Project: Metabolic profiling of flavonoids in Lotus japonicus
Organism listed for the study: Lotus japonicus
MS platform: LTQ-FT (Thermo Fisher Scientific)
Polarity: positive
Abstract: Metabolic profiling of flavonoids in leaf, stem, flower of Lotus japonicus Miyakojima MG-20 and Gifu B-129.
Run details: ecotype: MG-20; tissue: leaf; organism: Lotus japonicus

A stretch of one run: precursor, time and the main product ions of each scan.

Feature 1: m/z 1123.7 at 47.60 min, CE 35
m/e,rel_int
863.5,0.02
898.6,0.02
994.6,0.07
995.6,0.03
1037.7,0.04
1038.7,0.02
1065.6,1.00
1066.6,0.53
1067.6,0.18
1095.7,0.03
1096.6,0.02
1105.7,0.20
1106.6,0.15
1107.6,0.05

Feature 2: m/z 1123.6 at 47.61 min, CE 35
m/e,rel_int
863.5,0.02
948.6,0.02
994.5,0.05
995.6,0.06
1037.7,0.05
1038.6,0.03
1065.6,1.00
1066.6,0.65
1067.7,0.21
1095.6,0.04
1096.7,0.02
1105.7,0.27
1106.7,0.17
1107.7,0.05

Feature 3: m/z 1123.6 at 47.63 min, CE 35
m/e,rel_int
863.5,0.02
864.6,0.02
994.6,0.07
995.6,0.05
1037.6,0.04
1038.6,0.03
1065.6,1.00
1066.6,0.60
1067.7,0.19
1095.6,0.03
1096.6,0.02
1105.6,0.25
1106.7,0.16
1107.7,0.05

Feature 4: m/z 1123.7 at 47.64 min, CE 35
m/e,rel_int
898.4,0.02
994.6,0.07
995.6,0.04
1037.6,0.03
1038.7,0.02
1061.8,0.01
1065.6,1.00
1066.7,0.63
1067.7,0.17
1095.7,0.04
1096.6,0.02
1105.7,0.21
1106.7,0.14
1107.7,0.07

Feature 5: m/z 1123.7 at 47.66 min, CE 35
m/e,rel_int
863.5,0.03
994.5,0.06
995.6,0.04
996.7,0.02
1037.6,0.04
1038.5,0.02
1065.7,1.00
1066.6,0.60
1067.6,0.18
1095.7,0.05
1096.5,0.02
1105.6,0.21
1106.7,0.16
1107.8,0.06

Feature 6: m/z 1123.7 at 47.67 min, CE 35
m/e,rel_int
863.6,0.02
898.5,0.02
994.6,0.07
995.5,0.04
996.8,0.02
1037.5,0.03
1038.6,0.03
1065.6,1.00
1066.6,0.61
1067.7,0.22
1095.7,0.02
1105.6,0.24
1106.7,0.18
1107.8,0.04

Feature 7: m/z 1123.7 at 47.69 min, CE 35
m/e,rel_int
863.5,0.02
864.6,0.02
994.7,0.07
995.6,0.05
996.7,0.02
1037.6,0.04
1065.6,1.00
1066.6,0.67
1067.7,0.20
1095.6,0.03
1096.6,0.02
1105.7,0.26
1106.7,0.17
1107.7,0.06

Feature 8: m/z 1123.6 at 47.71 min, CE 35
m/e,rel_int
863.4,0.03
864.5,0.02
994.6,0.07
995.6,0.05
1037.7,0.03
1038.6,0.03
1065.6,1.00
1066.6,0.56
1067.7,0.18
1095.7,0.03
1096.8,0.02
1105.7,0.23
1106.7,0.13
1107.7,0.07

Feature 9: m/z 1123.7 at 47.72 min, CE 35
m/e,rel_int
863.5,0.03
898.7,0.02
994.5,0.07
995.5,0.05
1037.6,0.04
1038.6,0.02
1065.6,1.00
1066.6,0.61
1067.6,0.20
1095.7,0.03
1096.8,0.02
1105.6,0.24
1106.7,0.14
1107.7,0.04

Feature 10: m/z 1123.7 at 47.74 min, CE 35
m/e,rel_int
863.5,0.02
864.5,0.02
994.6,0.07
995.6,0.04
1037.7,0.04
1038.7,0.03
1065.6,1.00
1066.6,0.61
1067.6,0.18
1095.6,0.03
1096.6,0.02
1105.7,0.23
1106.7,0.18
1107.7,0.06

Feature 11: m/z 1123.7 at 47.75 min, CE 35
m/e,rel_int
863.3,0.02
898.5,0.02
994.6,0.06
995.5,0.04
1037.6,0.04
1038.6,0.02
1065.7,1.00
1066.6,0.56
1067.7,0.17
1095.7,0.03
1096.7,0.03
1105.7,0.25
1106.7,0.15
1107.7,0.05

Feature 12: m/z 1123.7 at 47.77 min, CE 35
m/e,rel_int
863.6,0.03
948.6,0.02
994.5,0.07
995.6,0.05
1037.6,0.04
1038.7,0.03
1065.6,1.00
1066.6,0.71
1067.7,0.21
1095.6,0.04
1096.8,0.02
1105.6,0.26
1106.6,0.16
1107.7,0.06

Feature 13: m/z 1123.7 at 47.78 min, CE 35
m/e,rel_int
863.5,0.03
864.4,0.02
994.6,0.07
995.6,0.04
1037.6,0.03
1038.6,0.03
1065.7,1.00
1066.7,0.65
1067.7,0.17
1095.6,0.03
1096.7,0.02
1105.7,0.23
1106.7,0.16
1107.8,0.06

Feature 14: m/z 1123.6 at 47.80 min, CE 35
m/e,rel_int
863.4,0.02
994.5,0.08
995.5,0.05
996.7,0.02
1037.7,0.03
1038.7,0.02
1065.6,1.00
1066.6,0.57
1067.6,0.19
1095.5,0.03
1096.7,0.01
1105.6,0.24
1106.7,0.13
1107.7,0.06

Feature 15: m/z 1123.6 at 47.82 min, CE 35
m/e,rel_int
863.4,0.03
994.6,0.08
995.6,0.05
1037.6,0.04
1038.6,0.02
1061.7,0.02
1065.6,1.00
1066.6,0.73
1067.7,0.21
1095.6,0.03
1096.6,0.02
1105.6,0.24
1106.7,0.17
1107.8,0.05

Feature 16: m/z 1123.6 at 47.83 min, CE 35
m/e,rel_int
863.5,0.03
994.5,0.08
995.5,0.04
1037.6,0.02
1038.7,0.02
1061.7,0.02
1065.6,1.00
1066.6,0.57
1067.6,0.18
1095.6,0.04
1100.9,0.02
1105.7,0.22
1106.7,0.14
1107.7,0.04

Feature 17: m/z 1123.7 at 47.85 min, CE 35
m/e,rel_int
863.6,0.02
898.4,0.02
994.6,0.07
995.6,0.03
1037.6,0.04
1038.6,0.03
1065.6,1.00
1066.6,0.60
1067.6,0.21
1095.6,0.04
1096.8,0.03
1105.7,0.24
1106.7,0.15
1107.7,0.05

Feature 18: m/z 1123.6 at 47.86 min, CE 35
m/e,rel_int
863.3,0.03
994.5,0.09
995.5,0.04
996.7,0.02
1037.7,0.03
1038.7,0.03
1065.6,1.00
1066.6,0.69
1067.7,0.18
1095.6,0.03
1096.7,0.03
1105.7,0.25
1106.7,0.18
1107.8,0.06

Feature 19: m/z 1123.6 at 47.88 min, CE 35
m/e,rel_int
863.5,0.03
864.5,0.02
994.6,0.08
995.6,0.04
1037.7,0.04
1038.7,0.02
1065.7,1.00
1066.7,0.61
1067.7,0.18
1095.6,0.03
1096.7,0.02
1105.7,0.23
1106.7,0.15
1107.8,0.05

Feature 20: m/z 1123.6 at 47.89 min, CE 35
m/e,rel_int
863.4,0.03
864.6,0.02
994.6,0.10
995.6,0.04
1037.6,0.03
1038.6,0.04
1065.6,1.00
1066.6,0.60
1067.7,0.18
1095.5,0.03
1096.9,0.01
1105.6,0.24
1106.6,0.14
1107.6,0.04

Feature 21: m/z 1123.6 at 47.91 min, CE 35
m/e,rel_int
863.5,0.02
864.6,0.02
994.6,0.06
995.6,0.04
1037.5,0.04
1038.6,0.03
1065.6,1.00
1066.6,0.60
1067.6,0.16
1095.7,0.03
1096.5,0.02
1105.7,0.23
1106.6,0.15
1107.7,0.05

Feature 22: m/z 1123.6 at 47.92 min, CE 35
m/e,rel_int
863.6,0.04
898.6,0.02
994.6,0.08
995.6,0.04
1037.7,0.03
1038.7,0.02
1065.6,1.00
1066.6,0.64
1067.7,0.18
1095.7,0.04
1096.7,0.03
1105.7,0.26
1106.7,0.14
1107.8,0.06

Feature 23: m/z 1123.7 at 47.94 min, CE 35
m/e,rel_int
863.5,0.02
994.5,0.06
995.5,0.04
996.5,0.02
1037.5,0.04
1038.8,0.02
1065.6,1.00
1066.7,0.57
1067.7,0.18
1095.7,0.04
1096.7,0.02
1105.6,0.22
1106.7,0.14
1107.7,0.05

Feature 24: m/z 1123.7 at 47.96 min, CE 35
m/e,rel_int
863.4,0.03
994.6,0.08
995.5,0.04
996.6,0.03
1037.6,0.04
1038.7,0.03
1065.7,1.00
1066.6,0.62
1067.7,0.19
1095.7,0.03
1096.8,0.03
1105.6,0.19
1106.6,0.16
1107.7,0.05

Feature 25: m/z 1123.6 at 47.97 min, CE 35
m/e,rel_int
863.6,0.02
994.6,0.07
995.6,0.04
996.7,0.02
1037.6,0.03
1038.7,0.03
1065.6,1.00
1066.6,0.63
1067.8,0.15
1095.6,0.04
1096.5,0.02
1105.6,0.24
1106.7,0.15
1107.7,0.05

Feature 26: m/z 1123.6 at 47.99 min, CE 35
m/e,rel_int
863.5,0.02
898.5,0.02
994.6,0.06
995.6,0.05
1037.6,0.03
1038.6,0.02
1065.6,1.00
1066.6,0.54
1067.7,0.15
1095.6,0.03
1096.6,0.02
1105.7,0.22
1106.6,0.15
1107.8,0.03

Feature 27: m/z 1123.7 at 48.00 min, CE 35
m/e,rel_int
863.4,0.03
898.5,0.02
994.6,0.08
995.6,0.05
1037.6,0.03
1038.7,0.03
1065.6,1.00
1066.6,0.56
1067.7,0.20
1095.6,0.03
1096.6,0.03
1105.7,0.23
1106.6,0.17
1107.7,0.05

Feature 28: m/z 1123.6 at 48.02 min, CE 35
m/e,rel_int
863.4,0.02
864.5,0.01
994.7,0.07
995.6,0.04
1037.6,0.04
1038.6,0.02
1065.7,1.00
1066.6,0.67
1067.7,0.20
1095.6,0.03
1096.7,0.03
1105.7,0.24
1106.7,0.15
1107.8,0.05

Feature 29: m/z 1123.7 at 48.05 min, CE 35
m/e,rel_int
863.5,0.02
864.6,0.02
994.7,0.07
995.6,0.04
1037.6,0.04
1038.6,0.02
1065.6,1.00
1066.6,0.54
1067.7,0.22
1095.7,0.03
1096.6,0.02
1105.7,0.21
1106.7,0.14
1107.8,0.05

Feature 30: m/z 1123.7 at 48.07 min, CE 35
m/e,rel_int
863.4,0.02
994.6,0.09
995.6,0.04
996.6,0.01
1037.7,0.04
1038.7,0.03
1065.7,1.00
1066.7,0.63
1067.7,0.19
1095.6,0.03
1096.8,0.02
1105.7,0.23
1106.7,0.18
1107.8,0.06
